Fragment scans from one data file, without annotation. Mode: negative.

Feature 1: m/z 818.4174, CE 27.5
strong (>30%): 61.9883

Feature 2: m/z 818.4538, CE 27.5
strong (>30%): 61.9883

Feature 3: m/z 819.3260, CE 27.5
strong (>30%): 115.9207 116.9285 819.3212
medium (5-30%): 61.9883 96.9601 98.9556 99.9258 209.1180 242.9598 341.2324
weak (<5%): 59.0136 71.0136 100.9332 117.9290 141.9358 142.9440 161.0238 185.9252 212.9495 224.9491 253.0922 328.9582 346.9687

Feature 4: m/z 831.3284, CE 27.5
strong (>30%): 191.0560
medium (5-30%): 85.0294 337.0925
weak (<5%): 93.0345 161.0243 192.0592 338.0959

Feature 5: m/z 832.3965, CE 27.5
strong (>30%): 61.9883

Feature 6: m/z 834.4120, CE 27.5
strong (>30%): 61.9883

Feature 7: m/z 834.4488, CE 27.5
strong (>30%): 61.9883

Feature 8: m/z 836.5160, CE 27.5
strong (>30%): 61.9883

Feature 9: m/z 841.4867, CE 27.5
strong (>30%): 116.9286 117.9287 293.2121
medium (5-30%): 61.9883 99.9258 100.9258 118.9263 253.0923 841.4899
weak (<5%): 73.0294 85.9365 118.9339 135.0322 170.2171 241.9657 276.9035 294.2152

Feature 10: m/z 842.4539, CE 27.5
strong (>30%): 61.9883

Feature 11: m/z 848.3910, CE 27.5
strong (>30%): 61.9883

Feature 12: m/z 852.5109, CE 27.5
strong (>30%): 61.9883

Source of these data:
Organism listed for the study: Forsythia viridissima
Instrument: Q Exactive
Dataset: Reference metabolome of Forsythia viridissima, several tissues, redundant spectra removed
